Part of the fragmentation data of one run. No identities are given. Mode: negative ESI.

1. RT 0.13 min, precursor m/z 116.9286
{100.9260, 407}, {116.9286, 1000}

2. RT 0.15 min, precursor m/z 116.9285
{116.9201, 329}, {116.9283, 1000}

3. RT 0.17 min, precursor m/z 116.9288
{116.9282, 1000}

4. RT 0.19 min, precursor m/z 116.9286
{116.9258, 1000}

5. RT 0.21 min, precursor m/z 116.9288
{116.9297, 1000}

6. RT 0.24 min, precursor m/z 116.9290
{100.9276, 323}, {116.9283, 1000}

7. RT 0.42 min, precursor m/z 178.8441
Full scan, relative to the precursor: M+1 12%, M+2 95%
{100.9272, 111}, {178.8447, 1000}

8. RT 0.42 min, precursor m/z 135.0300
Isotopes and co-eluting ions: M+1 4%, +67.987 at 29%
{100.9262, 1000}, {118.8989, 650}

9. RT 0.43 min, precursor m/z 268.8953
{108.9966, 1000}, {126.9021, 949}

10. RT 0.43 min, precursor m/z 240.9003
{126.9045, 1000}, {127.3729, 47}, {160.8410, 206}

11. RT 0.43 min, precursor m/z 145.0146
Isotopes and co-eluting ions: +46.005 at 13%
{127.0042, 1000}

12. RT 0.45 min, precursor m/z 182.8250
{137.0935, 270}, {182.8226, 1000}

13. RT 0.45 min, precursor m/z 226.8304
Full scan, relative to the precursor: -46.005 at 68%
{118.3727, 103}, {124.9916, 119}, {126.9047, 1000}, {226.8306, 713}

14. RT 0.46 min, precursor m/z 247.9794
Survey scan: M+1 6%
{121.0293, 214}, {126.9054, 1000}, {145.0505, 284}, {163.8985, 303}

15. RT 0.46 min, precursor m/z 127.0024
{126.9050, 1000}

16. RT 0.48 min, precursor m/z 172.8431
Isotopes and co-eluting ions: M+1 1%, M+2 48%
{101.0055, 124}, {128.1073, 108}, {128.8927, 1000}, {129.0936, 88}, {136.9398, 80}, {172.8428, 876}

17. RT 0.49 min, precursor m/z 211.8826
{126.9055, 1000}, {129.0551, 32}, {136.9914, 42}, {166.8976, 68}, {183.1391, 31}, {211.8806, 64}

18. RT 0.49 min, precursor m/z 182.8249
{121.0367, 664}, {138.0555, 366}, {182.8250, 1000}

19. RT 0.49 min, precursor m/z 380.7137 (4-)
{126.9050, 1000}, {230.8112, 42}, {380.7142, 225}

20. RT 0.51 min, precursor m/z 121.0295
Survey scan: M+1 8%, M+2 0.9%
{102.9284, 257}, {121.0284, 1000}

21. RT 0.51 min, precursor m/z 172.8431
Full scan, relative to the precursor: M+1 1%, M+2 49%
{100.0078, 81}, {101.0049, 105}, {128.8942, 806}, {129.1030, 57}, {129.8984, 89}, {172.8428, 1000}

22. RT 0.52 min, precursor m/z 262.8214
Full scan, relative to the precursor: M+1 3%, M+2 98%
{126.9050, 1000}, {218.8310, 552}, {220.8290, 68}

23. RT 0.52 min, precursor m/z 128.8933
{126.9052, 1000}

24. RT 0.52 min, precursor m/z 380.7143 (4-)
{126.9051, 1000}, {380.7159, 173}

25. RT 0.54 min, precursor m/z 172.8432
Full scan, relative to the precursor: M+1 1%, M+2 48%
{128.8923, 1000}, {136.9336, 168}, {172.8427, 985}

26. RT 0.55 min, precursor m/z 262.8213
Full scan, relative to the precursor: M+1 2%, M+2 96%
{126.9050, 1000}, {218.8316, 594}, {220.8291, 62}

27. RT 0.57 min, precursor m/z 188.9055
{126.9050, 1000}

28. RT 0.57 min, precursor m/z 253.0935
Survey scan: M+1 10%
{126.9054, 1000}

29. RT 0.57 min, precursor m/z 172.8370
{101.0059, 958}, {127.1135, 1000}, {128.8918, 875}

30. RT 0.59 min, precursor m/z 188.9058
{126.9050, 1000}

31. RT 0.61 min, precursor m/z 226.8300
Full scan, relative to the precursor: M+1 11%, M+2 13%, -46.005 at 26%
{126.9052, 1000}, {129.9251, 439}, {226.8283, 794}, {226.8322, 804}

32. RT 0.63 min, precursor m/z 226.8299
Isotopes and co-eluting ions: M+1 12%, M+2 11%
{100.9258, 266}, {126.9039, 248}, {226.8311, 1000}

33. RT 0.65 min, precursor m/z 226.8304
{164.9766, 305}, {226.8306, 1000}

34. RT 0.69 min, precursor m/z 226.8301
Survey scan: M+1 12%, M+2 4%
{186.7519, 153}, {226.8302, 1000}

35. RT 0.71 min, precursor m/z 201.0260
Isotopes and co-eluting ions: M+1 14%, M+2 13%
{125.0952, 1000}

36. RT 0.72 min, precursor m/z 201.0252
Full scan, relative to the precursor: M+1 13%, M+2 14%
{115.9782, 1000}

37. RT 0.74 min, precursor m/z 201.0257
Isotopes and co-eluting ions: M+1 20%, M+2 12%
{157.0369, 1000}

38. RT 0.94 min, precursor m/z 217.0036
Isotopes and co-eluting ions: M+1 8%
{174.9893, 1000}

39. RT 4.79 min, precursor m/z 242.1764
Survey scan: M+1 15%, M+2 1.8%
{181.1592, 572}, {224.1663, 75}, {225.1495, 1000}, {226.1520, 146}, {242.1785, 630}

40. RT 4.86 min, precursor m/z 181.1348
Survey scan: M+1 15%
{181.1578, 1000}

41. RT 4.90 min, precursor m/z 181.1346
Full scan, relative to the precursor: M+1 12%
{100.9734, 1000}

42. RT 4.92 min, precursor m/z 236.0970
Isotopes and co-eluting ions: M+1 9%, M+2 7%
{236.1047, 1000}

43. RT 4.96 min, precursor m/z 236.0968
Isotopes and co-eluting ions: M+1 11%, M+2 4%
{131.9749, 1000}

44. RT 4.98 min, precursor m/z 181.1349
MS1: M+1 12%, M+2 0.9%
{181.1599, 1000}

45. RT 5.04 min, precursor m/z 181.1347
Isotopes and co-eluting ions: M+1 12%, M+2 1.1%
{124.0856, 1000}

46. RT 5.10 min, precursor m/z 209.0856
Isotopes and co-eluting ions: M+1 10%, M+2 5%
{209.0840, 1000}

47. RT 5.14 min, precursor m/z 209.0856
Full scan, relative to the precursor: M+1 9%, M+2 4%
{209.0834, 1000}

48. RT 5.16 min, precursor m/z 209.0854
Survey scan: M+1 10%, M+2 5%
{209.1593, 1000}

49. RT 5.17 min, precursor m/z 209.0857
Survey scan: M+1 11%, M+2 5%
{209.0852, 1000}

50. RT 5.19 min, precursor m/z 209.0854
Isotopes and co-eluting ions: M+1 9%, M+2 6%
{209.0858, 1000}

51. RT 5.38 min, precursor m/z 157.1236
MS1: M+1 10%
{157.1228, 1000}

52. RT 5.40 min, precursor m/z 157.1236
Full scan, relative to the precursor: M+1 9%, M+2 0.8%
{157.1233, 1000}

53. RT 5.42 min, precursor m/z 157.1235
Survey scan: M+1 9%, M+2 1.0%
{106.1189, 210}, {157.1230, 1000}

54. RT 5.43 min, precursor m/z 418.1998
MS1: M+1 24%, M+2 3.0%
{110.0253, 157}, {148.0667, 178}, {163.0869, 898}, {190.0996, 1000}, {223.0710, 165}, {252.0889, 216}, {310.1276, 216}, {418.2031, 877}

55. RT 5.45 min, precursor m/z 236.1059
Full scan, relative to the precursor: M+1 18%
{177.0940, 818}, {192.1163, 1000}

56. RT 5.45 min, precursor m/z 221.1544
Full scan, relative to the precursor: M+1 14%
{221.1540, 1000}

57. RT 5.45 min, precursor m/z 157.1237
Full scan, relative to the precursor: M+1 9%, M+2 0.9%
{157.1229, 1000}

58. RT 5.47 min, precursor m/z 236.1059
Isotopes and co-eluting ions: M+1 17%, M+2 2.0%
{177.0933, 1000}, {192.1158, 911}

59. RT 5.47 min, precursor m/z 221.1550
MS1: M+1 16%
{126.2664, 481}, {205.1237, 620}, {221.1512, 1000}

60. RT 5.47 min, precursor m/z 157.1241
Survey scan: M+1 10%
{157.1223, 1000}

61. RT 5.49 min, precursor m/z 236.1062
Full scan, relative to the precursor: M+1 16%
{177.0934, 1000}

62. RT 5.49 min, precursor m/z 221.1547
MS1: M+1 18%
{178.1695, 345}, {221.1559, 1000}

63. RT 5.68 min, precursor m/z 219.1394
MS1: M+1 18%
{219.1410, 1000}

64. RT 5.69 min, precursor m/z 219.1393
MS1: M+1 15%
{219.1400, 1000}

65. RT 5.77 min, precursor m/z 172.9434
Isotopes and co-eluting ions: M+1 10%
{172.9451, 1000}

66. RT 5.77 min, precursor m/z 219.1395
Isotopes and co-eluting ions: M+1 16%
{173.1333, 58}, {219.1393, 1000}

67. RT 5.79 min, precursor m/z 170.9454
{170.9482, 1000}

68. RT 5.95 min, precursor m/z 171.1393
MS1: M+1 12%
{171.1421, 1000}

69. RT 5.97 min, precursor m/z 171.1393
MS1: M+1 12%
{170.9396, 374}, {171.1377, 1000}

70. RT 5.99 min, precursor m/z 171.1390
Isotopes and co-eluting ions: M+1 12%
{171.1391, 1000}

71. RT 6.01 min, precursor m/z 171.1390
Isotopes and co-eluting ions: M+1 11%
{171.1401, 1000}

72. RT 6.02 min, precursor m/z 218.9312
{126.9052, 1000}, {218.9279, 195}

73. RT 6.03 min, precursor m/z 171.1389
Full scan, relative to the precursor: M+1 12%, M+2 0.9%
{171.1387, 1000}

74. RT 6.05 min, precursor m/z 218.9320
{126.9050, 1000}, {218.9334, 217}

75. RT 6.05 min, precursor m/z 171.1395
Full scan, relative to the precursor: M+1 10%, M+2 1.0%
{171.1433, 1000}

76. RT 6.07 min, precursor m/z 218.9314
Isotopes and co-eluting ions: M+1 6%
{126.9056, 1000}, {218.9290, 129}

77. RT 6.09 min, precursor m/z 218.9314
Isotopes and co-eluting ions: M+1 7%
{126.9049, 1000}, {218.9299, 127}

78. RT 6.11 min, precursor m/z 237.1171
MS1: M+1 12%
{221.0674, 688}, {237.1138, 1000}

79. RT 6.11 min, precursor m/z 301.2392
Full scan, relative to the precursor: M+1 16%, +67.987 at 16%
{283.2314, 238}, {301.2396, 1000}

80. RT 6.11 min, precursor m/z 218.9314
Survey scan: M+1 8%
{112.0593, 55}, {126.9052, 1000}, {218.9328, 152}

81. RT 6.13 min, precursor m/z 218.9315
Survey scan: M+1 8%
{126.9049, 1000}, {218.9281, 168}

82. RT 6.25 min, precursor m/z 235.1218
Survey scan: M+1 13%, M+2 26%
{177.0919, 1000}, {218.0959, 500}, {220.0967, 512}

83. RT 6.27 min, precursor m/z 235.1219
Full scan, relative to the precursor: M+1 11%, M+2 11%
{207.1381, 537}, {218.0966, 306}, {235.1209, 1000}

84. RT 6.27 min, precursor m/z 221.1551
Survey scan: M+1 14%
{221.1549, 1000}

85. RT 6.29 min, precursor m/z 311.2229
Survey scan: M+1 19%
{127.1126, 184}, {171.1039, 749}, {172.1053, 295}, {173.0006, 251}, {183.1024, 430}, {293.2098, 208}, {311.2262, 1000}

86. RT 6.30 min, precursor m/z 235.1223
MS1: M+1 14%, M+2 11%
{148.0517, 528}, {177.0927, 1000}, {220.0980, 694}, {235.1245, 917}

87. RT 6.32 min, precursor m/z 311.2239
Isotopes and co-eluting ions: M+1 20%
{125.0979, 510}, {171.1028, 510}, {172.1043, 519}, {183.1027, 433}, {193.1222, 481}, {211.1297, 490}, {293.2130, 606}, {311.2249, 1000}

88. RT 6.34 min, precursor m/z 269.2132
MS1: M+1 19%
{251.2027, 204}, {269.2099, 1000}

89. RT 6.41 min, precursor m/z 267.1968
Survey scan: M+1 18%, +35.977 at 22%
{267.1970, 1000}

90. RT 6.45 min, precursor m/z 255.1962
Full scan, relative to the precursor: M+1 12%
{255.1979, 1000}

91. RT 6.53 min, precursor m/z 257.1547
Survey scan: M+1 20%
{257.1520, 1000}

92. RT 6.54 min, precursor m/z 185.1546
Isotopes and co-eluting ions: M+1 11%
{154.7002, 1000}, {185.1570, 1000}

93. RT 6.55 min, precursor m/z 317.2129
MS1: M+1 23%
{109.0621, 678}, {167.1042, 813}, {255.2120, 1000}, {257.1546, 848}, {317.2089, 1000}

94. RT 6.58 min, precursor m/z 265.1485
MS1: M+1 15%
{265.1466, 1000}

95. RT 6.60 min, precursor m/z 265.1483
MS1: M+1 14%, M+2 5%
{265.1470, 1000}

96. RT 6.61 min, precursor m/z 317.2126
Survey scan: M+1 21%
{128.0757, 467}, {133.1018, 1000}, {167.0759, 467}, {229.1594, 411}, {317.2134, 656}

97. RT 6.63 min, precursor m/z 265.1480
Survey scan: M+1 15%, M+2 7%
{206.9393, 122}, {265.1462, 1000}

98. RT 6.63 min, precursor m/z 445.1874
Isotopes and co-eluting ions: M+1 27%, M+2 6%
{116.9283, 860}, {126.9083, 1000}

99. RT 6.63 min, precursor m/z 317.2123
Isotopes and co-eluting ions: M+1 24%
{100.0395, 265}, {107.0850, 279}, {149.1321, 476}, {299.2034, 517}, {317.2143, 1000}

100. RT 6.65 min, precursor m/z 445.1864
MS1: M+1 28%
{200.0884, 1000}

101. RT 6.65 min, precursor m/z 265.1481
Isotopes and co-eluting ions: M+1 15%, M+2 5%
{218.9325, 76}, {265.1497, 1000}

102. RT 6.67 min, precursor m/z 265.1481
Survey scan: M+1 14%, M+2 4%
{265.1479, 1000}

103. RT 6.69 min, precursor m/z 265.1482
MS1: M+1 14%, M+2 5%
{265.1486, 1000}

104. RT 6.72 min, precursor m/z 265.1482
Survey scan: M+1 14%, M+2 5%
{265.1488, 1000}

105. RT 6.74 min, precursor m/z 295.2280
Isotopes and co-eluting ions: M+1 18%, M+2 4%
{156.0049, 109}, {171.1013, 323}, {172.1058, 114}, {183.1031, 346}, {184.0191, 184}, {188.9408, 137}, {195.1394, 398}, {277.2159, 577}, {278.2211, 206}, {295.2308, 1000}

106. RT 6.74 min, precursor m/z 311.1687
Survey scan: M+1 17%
{189.1226, 102}, {311.1689, 1000}

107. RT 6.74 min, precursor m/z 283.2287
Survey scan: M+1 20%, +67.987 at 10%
{265.2195, 860}, {283.2314, 1000}

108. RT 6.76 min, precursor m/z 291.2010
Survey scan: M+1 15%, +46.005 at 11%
{291.2015, 1000}

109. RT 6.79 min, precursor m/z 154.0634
{139.0409, 1000}

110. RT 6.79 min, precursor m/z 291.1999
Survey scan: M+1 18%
{291.2014, 1000}

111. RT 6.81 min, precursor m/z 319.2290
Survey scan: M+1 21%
{301.2179, 688}, {319.2297, 1000}

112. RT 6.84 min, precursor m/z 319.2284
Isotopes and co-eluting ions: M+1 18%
{318.2131, 1000}, {319.2266, 896}

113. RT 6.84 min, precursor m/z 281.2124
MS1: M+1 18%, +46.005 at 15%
{281.2106, 1000}

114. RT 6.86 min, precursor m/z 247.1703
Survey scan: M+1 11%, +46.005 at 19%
{219.1177, 1000}

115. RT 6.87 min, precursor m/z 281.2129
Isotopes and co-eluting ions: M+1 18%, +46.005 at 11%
{235.1710, 198}, {281.2132, 1000}

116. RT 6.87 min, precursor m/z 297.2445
{126.9061, 257}, {278.2224, 252}, {279.2323, 252}, {297.2474, 1000}

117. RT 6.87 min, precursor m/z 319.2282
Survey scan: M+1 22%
{119.0870, 707}, {223.2772, 1000}, {319.2286, 846}

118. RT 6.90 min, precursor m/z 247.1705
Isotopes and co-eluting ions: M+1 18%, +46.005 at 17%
{247.1001, 1000}

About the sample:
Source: Asparagopsis taxiformis
Mass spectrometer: Bruker timsTOF
Study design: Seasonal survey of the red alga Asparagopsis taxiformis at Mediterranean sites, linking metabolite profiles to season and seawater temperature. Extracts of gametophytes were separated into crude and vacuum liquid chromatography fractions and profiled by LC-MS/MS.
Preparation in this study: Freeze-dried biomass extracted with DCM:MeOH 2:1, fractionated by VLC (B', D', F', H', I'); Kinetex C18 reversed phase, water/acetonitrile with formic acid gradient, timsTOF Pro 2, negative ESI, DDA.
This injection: material: gametophyte thalli; sampling year: 2022; time: Spring; temp: 18
Study: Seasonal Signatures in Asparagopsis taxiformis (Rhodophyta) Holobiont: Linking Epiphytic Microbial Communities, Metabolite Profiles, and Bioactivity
